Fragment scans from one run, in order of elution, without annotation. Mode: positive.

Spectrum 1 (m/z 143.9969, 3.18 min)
{"msms": [[60.9581, 115], [78.9973, 62], [79.0181, 38], [84.9598, 999], [97.0075, 228], [102.9704, 167], [120.0236, 706], [120.9810, 41], [121.9663, 189], [122.0192, 820]]}

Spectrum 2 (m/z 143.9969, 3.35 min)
{"msms": [[60.9581, 134], [62.9294, 34], [78.9973, 65], [79.0181, 69], [84.9598, 976], [97.0076, 230], [102.9703, 145], [103.9554, 39], [120.0235, 734], [120.9810, 35], [121.9661, 271], [122.0192, 999]]}

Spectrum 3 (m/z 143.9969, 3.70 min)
{"msms": [[60.9583, 115], [62.9295, 47], [78.9973, 34], [79.0183, 49], [84.9597, 982], [97.0075, 291], [102.0132, 101], [102.9704, 181], [120.0235, 729], [120.9808, 44], [121.9660, 291], [122.0191, 999]]}

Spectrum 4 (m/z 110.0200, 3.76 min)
{"msms": [[67.0546, 52], [69.0451, 49], [77.9986, 50], [79.0652, 48], [87.0041, 999]]}

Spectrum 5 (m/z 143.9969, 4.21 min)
{"msms": [[56.9653, 42], [60.9580, 183], [62.9294, 44], [78.9974, 33], [79.0180, 147], [84.9597, 999], [88.0231, 35], [97.0075, 204], [102.0129, 43], [102.9704, 125], [120.0236, 533], [121.9660, 472], [122.0192, 973]]}

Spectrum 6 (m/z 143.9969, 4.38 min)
{"msms": [[60.9581, 206], [62.9294, 106], [78.9975, 39], [79.0180, 174], [84.9598, 923], [88.0234, 44], [97.0076, 210], [102.9704, 167], [103.9554, 53], [104.0084, 32], [120.0235, 466], [120.9807, 37], [121.9661, 598], [122.0192, 999]]}

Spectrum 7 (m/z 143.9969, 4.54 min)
{"msms": [[60.9582, 146], [62.9294, 178], [79.0180, 41], [84.9597, 654], [97.0075, 140], [102.0125, 30], [102.9700, 66], [103.9556, 136], [120.0234, 350], [121.9661, 999], [122.0192, 815]]}

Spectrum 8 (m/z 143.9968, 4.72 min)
{"msms": [[60.9581, 110], [62.9294, 208], [79.0181, 138], [84.9598, 458], [88.0233, 59], [97.0076, 95], [102.9701, 64], [103.9555, 146], [120.0235, 249], [120.9647, 57], [121.9661, 999], [122.0192, 601]]}

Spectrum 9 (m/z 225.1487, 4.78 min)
{"msms": [[63.0959, 58], [92.0957, 62], [154.9871, 94], [225.1490, 999]]}

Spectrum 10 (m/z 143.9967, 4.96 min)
{"msms": [[60.9580, 79], [62.9293, 172], [79.0181, 67], [84.9597, 421], [88.0230, 64], [97.0076, 72], [102.9701, 58], [103.9554, 116], [120.0236, 155], [120.9647, 62], [121.9660, 999], [122.0191, 460]]}

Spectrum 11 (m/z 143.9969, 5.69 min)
{"msms": [[60.9580, 98], [62.9295, 153], [79.0181, 145], [84.9598, 358], [88.0233, 71], [97.0077, 64], [102.9703, 81], [103.9558, 105], [120.0235, 85], [120.9648, 72], [121.9661, 999], [122.0192, 404]]}

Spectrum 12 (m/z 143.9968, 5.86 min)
{"msms": [[60.9581, 110], [62.9294, 167], [79.0180, 305], [84.9597, 306], [88.0232, 176], [97.0075, 67], [102.9701, 32], [103.9557, 128], [120.0235, 105], [121.9660, 999], [122.0190, 373]]}

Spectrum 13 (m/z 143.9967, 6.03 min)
{"msms": [[60.9580, 70], [62.9294, 160], [79.0180, 220], [84.9597, 302], [88.0231, 60], [102.9703, 33], [103.9554, 139], [120.0235, 33], [120.9648, 81], [121.9661, 999], [122.0192, 282]]}

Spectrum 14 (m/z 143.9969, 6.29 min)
{"msms": [[60.9581, 85], [62.9293, 208], [70.0128, 32], [79.0179, 237], [84.9597, 286], [88.0230, 145], [102.9702, 74], [103.9556, 140], [120.0234, 67], [120.9648, 92], [121.9661, 999], [122.0192, 276]]}

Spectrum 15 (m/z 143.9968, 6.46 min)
{"msms": [[56.9654, 81], [60.9582, 118], [62.9294, 202], [70.0130, 122], [79.0180, 381], [84.9598, 250], [88.0232, 201], [103.9559, 112], [120.0237, 36], [120.9653, 84], [121.9660, 999], [122.0191, 270]]}

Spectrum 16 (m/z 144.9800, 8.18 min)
{"msms": [[62.9295, 204], [103.9556, 126], [121.9661, 999], [144.9820, 35]]}

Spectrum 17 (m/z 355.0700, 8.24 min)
{"msms": [[61.0108, 95], [73.0471, 351], [75.0265, 70], [79.0213, 82], [91.0572, 999], [93.0368, 90], [95.0159, 374], [117.0729, 72], [131.0886, 70], [285.0088, 430], [331.3021, 68], [332.3076, 68], [341.3764, 66], [355.0701, 287]]}

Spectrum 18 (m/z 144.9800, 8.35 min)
{"msms": [[62.9294, 185], [103.9555, 110], [121.9661, 999], [144.9822, 49]]}

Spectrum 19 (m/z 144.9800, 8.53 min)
{"msms": [[62.9294, 210], [103.9555, 121], [121.9661, 999], [144.9821, 37]]}

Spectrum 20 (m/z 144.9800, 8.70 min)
{"msms": [[62.9295, 221], [103.9556, 136], [121.9662, 999], [144.9822, 31]]}

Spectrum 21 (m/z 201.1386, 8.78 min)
{"msms": [[117.9595, 55], [201.1388, 999]]}

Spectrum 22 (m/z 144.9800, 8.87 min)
{"msms": [[62.9295, 219], [103.9556, 136], [121.9661, 999], [144.9823, 41]]}

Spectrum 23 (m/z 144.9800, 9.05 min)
{"msms": [[62.9294, 206], [103.9556, 129], [121.9661, 999], [144.9820, 32]]}

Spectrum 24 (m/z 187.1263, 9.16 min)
{"msms": [[78.0104, 62], [83.0857, 162], [88.0215, 729], [122.9645, 999], [145.9809, 144], [154.9546, 110]]}

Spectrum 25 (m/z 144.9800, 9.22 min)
{"msms": [[62.9294, 187], [103.9555, 132], [120.9651, 40], [121.9661, 999], [144.9820, 39]]}

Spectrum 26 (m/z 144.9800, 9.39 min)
{"msms": [[62.9294, 209], [103.9555, 129], [120.9650, 32], [121.9661, 999], [144.9819, 37]]}

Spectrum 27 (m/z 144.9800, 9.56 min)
{"msms": [[62.9295, 167], [103.9554, 123], [120.9649, 36], [121.9661, 999], [144.9823, 41]]}

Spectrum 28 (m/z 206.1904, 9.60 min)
{"msms": [[115.9640, 777], [133.9746, 253], [156.9908, 24], [165.9914, 68], [184.0016, 108], [206.1905, 999]]}

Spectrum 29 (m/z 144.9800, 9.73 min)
{"msms": [[62.9294, 205], [103.9556, 105], [121.9661, 999], [144.9819, 37]]}

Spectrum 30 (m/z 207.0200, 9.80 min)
{"msms": [[115.9640, 999], [133.9748, 269], [156.9900, 32], [165.9908, 84], [184.0015, 98]]}

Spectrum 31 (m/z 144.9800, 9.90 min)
{"msms": [[62.9294, 201], [103.9556, 148], [121.9662, 999], [144.9830, 42]]}

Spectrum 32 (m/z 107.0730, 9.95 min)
{"msms": [[57.0344, 63], [58.0598, 48], [67.0545, 52], [79.0547, 61], [107.0731, 999]]}

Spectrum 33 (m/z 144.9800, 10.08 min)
{"msms": [[62.9294, 196], [103.9555, 157], [121.9661, 999]]}

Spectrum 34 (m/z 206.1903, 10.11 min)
{"msms": [[115.9641, 696], [116.9715, 21], [133.9744, 164], [165.9908, 46], [184.0017, 94], [206.1904, 999]]}

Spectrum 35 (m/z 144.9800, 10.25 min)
{"msms": [[62.9294, 197], [103.9555, 111], [121.9661, 999]]}

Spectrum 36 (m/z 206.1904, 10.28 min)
{"msms": [[84.9808, 20], [115.9640, 656], [133.9748, 205], [165.9911, 28], [184.0015, 44], [206.1902, 999]]}

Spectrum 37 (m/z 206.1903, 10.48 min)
{"msms": [[115.9640, 702], [116.9722, 21], [133.9745, 194], [165.9908, 23], [184.0014, 128], [206.1905, 999]]}

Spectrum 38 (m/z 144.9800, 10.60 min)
{"msms": [[62.9294, 193], [103.9557, 141], [121.9661, 999]]}

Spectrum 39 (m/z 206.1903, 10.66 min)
{"msms": [[115.9640, 696], [116.9720, 24], [133.9744, 175], [165.9912, 31], [184.0014, 95], [206.1903, 999]]}

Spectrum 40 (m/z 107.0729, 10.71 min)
{"msms": [[53.9427, 54], [88.9867, 72], [107.0731, 999]]}

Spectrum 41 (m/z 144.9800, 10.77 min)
{"msms": [[62.9295, 154], [103.9556, 131], [121.9661, 999], [144.9816, 58]]}

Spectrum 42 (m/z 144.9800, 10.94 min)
{"msms": [[62.9295, 182], [103.9555, 164], [121.9661, 999]]}

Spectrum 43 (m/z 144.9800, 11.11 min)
{"msms": [[62.9295, 222], [103.9553, 141], [121.9661, 999]]}

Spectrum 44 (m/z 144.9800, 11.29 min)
{"msms": [[62.9294, 188], [103.9554, 158], [121.9661, 999]]}

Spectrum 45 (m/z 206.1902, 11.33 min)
{"msms": [[73.0233, 20], [115.9640, 505], [133.9748, 127], [134.0960, 23], [165.9914, 27], [184.0025, 35], [206.1906, 999]]}

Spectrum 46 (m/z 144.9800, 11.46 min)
{"msms": [[62.9294, 176], [103.9556, 134], [120.9650, 30], [121.9661, 999], [144.9822, 34]]}

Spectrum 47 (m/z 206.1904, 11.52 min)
{"msms": [[68.0413, 24], [72.0493, 20], [115.9641, 541], [133.9743, 178], [175.9892, 27], [184.0022, 41], [206.1904, 999]]}

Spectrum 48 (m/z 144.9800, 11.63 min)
{"msms": [[62.9293, 185], [103.9560, 113], [121.9661, 999], [144.9824, 43]]}

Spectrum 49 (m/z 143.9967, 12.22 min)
{"msms": [[60.9580, 40], [62.9294, 115], [78.9971, 39], [84.9597, 999], [97.0076, 179], [102.0130, 50], [102.9479, 40], [102.9702, 163], [103.9553, 98], [120.0235, 425], [120.9650, 87], [120.9809, 43], [121.9660, 688], [122.0191, 971]]}

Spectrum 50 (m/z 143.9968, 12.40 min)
{"msms": [[83.9298, 40], [84.9598, 999], [97.0075, 142], [102.9480, 49], [102.9702, 178], [120.0235, 362], [120.9648, 35], [120.9807, 52], [121.9661, 120], [122.0192, 469]]}

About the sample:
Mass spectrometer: Q Exactive
Study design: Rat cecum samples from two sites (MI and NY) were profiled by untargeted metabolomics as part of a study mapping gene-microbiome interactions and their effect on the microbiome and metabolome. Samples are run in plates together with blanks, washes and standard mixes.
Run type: blank
Method: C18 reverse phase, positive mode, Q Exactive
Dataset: CMI - SEED - Cecum Metabolomics
